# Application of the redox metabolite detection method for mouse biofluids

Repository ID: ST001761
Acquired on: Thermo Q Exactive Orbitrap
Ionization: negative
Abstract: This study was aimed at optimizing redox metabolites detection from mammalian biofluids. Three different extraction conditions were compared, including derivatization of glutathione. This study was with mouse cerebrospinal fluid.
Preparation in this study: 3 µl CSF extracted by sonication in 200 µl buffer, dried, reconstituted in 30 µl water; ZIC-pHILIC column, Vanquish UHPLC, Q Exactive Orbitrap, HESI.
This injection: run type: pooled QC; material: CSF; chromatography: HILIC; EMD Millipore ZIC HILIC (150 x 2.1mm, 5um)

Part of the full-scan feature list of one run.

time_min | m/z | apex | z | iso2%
0.16 | 100.986 | 2.7e5 | - | -
0.33 | 394.967 | 5.8e4 | - | -
0.36 | 100.986 | 2.6e5 | - | -
0.41 | 96.978 | 8.0e4 | - | -
0.46 | 87.045 | 1.7e5 | - | -
0.48 | 100.986 | 2.6e5 | - | -
0.48 | 76.970 | 1.9e5 | - | -
0.58 | 116.935 | 4.1e4 | - | -
0.61 | 121.030 | 3.8e5 | - | -
0.61 | 93.035 | 1.4e5 | - | -
0.63 | 135.030 | 2.7e5 | - | -
0.66 | 96.978 | 8.3e4 | - | -
0.68 | 115.077 | 4.1e5 | - | -
0.68 | 88.988 | 1.2e5 | - | -
0.68 | 74.991 | 6.9e4 | - | -
0.71 | 100.986 | 2.7e5 | - | -
0.71 | 95.980 | 1.2e5 | - | -
0.88 | 129.092 | 2.0e5 | - | -
0.88 | 95.980 | 1.1e5 | - | -
0.98 | 149.097 | 4.1e4 | - | -
1.03 | 115.077 | 3.9e5 | - | -
1.03 | 117.929 | 9.4e4 | - | -
1.03 | 137.940 | 6.6e4 | - | -
1.06 | 121.030 | 3.6e5 | - | -
1.06 | 151.040 | 1.3e5 | - | -
1.08 | 146.966 | 1.3e5 | - | -
1.08 | 96.978 | 8.6e4 | - | -
1.11 | 133.945 | 1.3e5 | - | -
1.13 | 100.986 | 2.8e5 | - | -
1.18 | 153.992 | 1.3e5 | - | -
1.18 | 204.914 | 9.5e4 | - | -
1.33 | 100.986 | 2.6e5 | - | -
1.38 | 121.030 | 3.6e5 | - | -
1.38 | 166.055 | 1.8e5 | - | -
1.44 | 244.906 | 6.9e4 | - | -
1.49 | 135.030 | 2.6e5 | - | -
1.49 | 400.869 | 6.0e4 | - | -
1.54 | 128.997 | 1.8e5 | - | -
1.56 | 294.904 | 7.4e4 | - | -
1.56 | 312.915 | 4.3e4 | - | -
1.59 | 228.932 | 2.3e5 | - | -
1.59 | 140.978 | 1.2e5 | - | -
1.61 | 258.921 | 5.4e4 | - | -
1.64 | 115.077 | 4.0e5 | - | -
1.66 | 98.025 | 5.6e4 | - | -
1.66 | 298.914 | 5.2e4 | - | -
1.69 | 320.896 | 5.5e4 | - | -
1.74 | 100.986 | 2.7e5 | - | -
1.74 | 334.897 | 7.4e4 | - | -
1.74 | 310.878 | 4.2e4 | - | -
1.79 | 220.936 | 4.4e4 | - | -
1.84 | 435.958 | 8.8e4 | - | -
1.84 | 266.151 | 6.1e4 | - | -
1.86 | 643.953 | 8.1e4 | - | -
1.86 | 313.079 | 5.9e4 | - | -
1.86 | 671.985 | 4.0e4 | - | -
1.88 | 455.972 | 6.2e4 | - | -
1.89 | 351.979 | 2.8e5 | - | -
1.89 | 506.979 | 2.0e5 | - | -
1.89 | 381.012 | 1.7e5 | - | -
1.89 | 352.971 | 1.6e5 | - | -
1.89 | 456.940 | 1.6e5 | - | -
1.89 | 348.038 | 8.9e4 | - | -
1.89 | 280.953 | 7.7e4 | - | -
1.89 | 507.973 | 7.5e4 | - | -
1.89 | 276.987 | 6.1e4 | - | -
1.89 | 422.973 | 5.7e4 | - | -
1.89 | 224.002 | 4.5e4 | - | -
1.89 | 486.995 | 4.5e4 | - | -
1.91 | 423.021 | 5.9e4 | - | -
1.91 | 847.006 | 3.7e5 | 1 | 26
1.91 | 332.006 | 1.6e5 | - | -
1.91 | 391.025 | 1.5e5 | 1 | 19
1.91 | 349.009 | 1.3e5 | 1 | 12
1.91 | 275.979 | 1.1e5 | - | -
1.91 | 180.012 | 8.0e4 | - | -
1.91 | 854.973 | 4.2e4 | - | -
1.91 | 868.988 | 3.9e4 | - | -
1.93 | 440.953 | 2.1e5 | 1 | 15
1.93 | 416.948 | 2.0e5 | 1 | -
1.93 | 485.992 | 1.8e5 | - | -
1.93 | 290.991 | 4.9e4 | - | -
1.94 | 347.035 | 5.7e5 | - | -
1.94 | 832.988 | 5.7e5 | 1 | 25
1.94 | 454.968 | 4.5e5 | - | -
1.94 | 291.003 | 3.7e5 | 1 | 9
1.94 | 121.030 | 3.6e5 | - | -
1.94 | 275.008 | 3.0e5 | 1 | 11
1.94 | 152.989 | 2.9e5 | - | -
1.94 | 169.992 | 2.9e5 | - | -
1.94 | 818.973 | 2.3e5 | 1 | 32
1.94 | 317.990 | 1.7e5 | - | -
1.94 | 274.001 | 1.4e5 | - | -
1.94 | 471.977 | 1.3e5 | 1 | -
1.94 | 492.963 | 1.1e5 | - | -
1.94 | 334.994 | 1.1e5 | - | -
1.94 | 458.969 | 7.6e4 | - | -
1.94 | 260.992 | 7.3e4 | - | -
1.94 | 522.910 | 6.5e4 | - | -
1.94 | 798.253 | 6.5e4 | - | -
1.94 | 377.009 | 6.2e4 | - | -
1.94 | 508.906 | 5.8e4 | 1 | -
1.94 | 236.096 | 5.5e4 | - | -
1.94 | 114.936 | 5.3e4 | - | -
1.94 | 265.029 | 5.2e4 | - | -
1.94 | 251.013 | 5.0e4 | - | -
1.94 | 270.252 | 4.7e4 | - | -
1.94 | 457.943 | 4.7e4 | - | -
1.94 | 352.981 | 4.7e4 | - | -
1.94 | 562.905 | 4.3e4 | - | -
1.94 | 209.987 | 4.1e4 | - | -
1.94 | 193.008 | 4.0e4 | - | -
1.94 | 123.999 | 3.8e4 | - | -
1.94 | 784.237 | 3.7e4 | - | -
1.96 | 547.963 | 5.6e5 | 1 | 41
1.96 | 115.076 | 4.1e5 | - | -
1.96 | 76.970 | 2.4e5 | - | -
1.96 | 374.073 | 6.5e4 | - | -
1.96 | 408.953 | 4.8e4 | - | -
1.96 | 350.985 | 4.8e4 | - | -
1.96 | 365.015 | 4.4e4 | - | -
1.96 | 409.010 | 4.1e4 | - | -
1.98 | 493.958 | 4.9e4 | 1 | -
1.99 | 239.060 | 2.1e5 | - | -
1.99 | 456.974 | 1.1e5 | - | -
1.99 | 349.977 | 7.7e4 | - | -
2.04 | 114.936 | 4.1e4 | - | -
2.06 | 96.977 | 9.1e4 | - | -
2.06 | 294.904 | 6.4e4 | - | -
2.06 | 437.241 | 5.8e4 | - | -
2.08 | 394.966 | 3.7e4 | - | -
2.11 | 315.036 | 6.8e4 | - | -
2.11 | 360.888 | 4.2e4 | - | -
2.13 | 228.932 | 1.9e5 | - | -
2.14 | 149.010 | 7.4e4 | - | -
2.14 | 400.868 | 3.7e4 | - | -
2.16 | 166.041 | 9.1e4 | - | -
2.16 | 334.897 | 6.0e4 | - | -
2.16 | 285.025 | 4.4e4 | - | -
2.19 | 298.914 | 4.6e4 | - | -
2.21 | 394.965 | 4.3e4 | - | -
2.24 | 115.076 | 3.9e5 | - | -
2.24 | 242.176 | 3.0e5 | 1 | -
2.24 | 100.986 | 2.8e5 | - | -
2.24 | 347.063 | 1.8e5 | 1 | -
2.24 | 197.996 | 7.2e4 | - | -
2.24 | 393.982 | 5.0e4 | - | -
2.24 | 310.878 | 3.9e4 | - | -
2.26 | 220.936 | 4.4e4 | - | -
2.29 | 156.007 | 5.8e4 | - | -
2.29 | 185.987 | 5.7e4 | - | -
2.29 | 320.896 | 5.1e4 | - | -
2.29 | 295.899 | 4.0e4 | - | -
2.31 | 129.092 | 4.7e5 | 1 | -
2.31 | 226.181 | 4.0e4 | - | -
2.33 | 259.046 | 6.9e4 | - | -
2.34 | 215.020 | 6.5e5 | 1 | -
2.34 | 228.015 | 3.5e5 | 1 | -
2.34 | 298.943 | 1.5e5 | - | -
2.34 | 291.921 | 4.6e4 | - | -
2.36 | 228.052 | 1.1e5 | - | -
2.36 | 547.952 | 5.0e4 | - | -
2.36 | 307.960 | 2.0e5 | - | -
2.36 | 369.953 | 7.6e4 | - | -
2.36 | 170.029 | 6.9e4 | - | -
2.36 | 228.161 | 6.1e4 | - | -
2.36 | 646.989 | 4.8e4 | 1 | -
2.36 | 126.976 | 3.8e4 | - | -
2.39 | 135.030 | 2.7e5 | - | -
2.39 | 207.013 | 2.4e5 | - | -
2.39 | 216.052 | 1.1e5 | - | -
2.39 | 214.036 | 6.8e4 | - | -
2.39 | 156.031 | 6.5e4 | - | -
2.39 | 185.028 | 4.9e4 | - | -
2.41 | 178.984 | 1.4e5 | - | -
2.41 | 212.021 | 6.0e4 | - | -
2.41 | 114.986 | 5.4e4 | - | -
2.43 | 301.975 | 7.2e4 | - | -
2.43 | 336.997 | 5.2e4 | - | -
2.44 | 279.993 | 6.7e5 | 1 | 5
2.44 | 161.036 | 6.4e5 | 1 | -
2.44 | 381.002 | 5.9e5 | 1 | 7
2.44 | 277.030 | 5.4e5 | 1 | 5
2.44 | 206.005 | 5.3e5 | 1 | -
2.44 | 147.021 | 5.1e5 | - | -
2.44 | 138.020 | 5.1e5 | - | -
2.44 | 150.990 | 4.4e5 | - | -
2.44 | 129.056 | 4.0e5 | - | -
2.44 | 560.994 | 3.7e5 | 1 | 7
2.44 | 141.983 | 2.8e5 | - | -
2.44 | 351.004 | 2.6e5 | 1 | 29
2.44 | 424.992 | 2.5e5 | 1 | 6
2.44 | 413.955 | 2.4e5 | - | -
2.44 | 303.037 | 1.7e5 | 1 | -
2.44 | 471.993 | 1.7e5 | 1 | -
2.44 | 235.493 | 1.7e5 | - | -
2.44 | 176.036 | 1.3e5 | - | -
2.44 | 428.003 | 1.3e5 | 1 | -
2.44 | 126.996 | 1.1e5 | - | -
2.44 | 179.001 | 1.1e5 | - | -
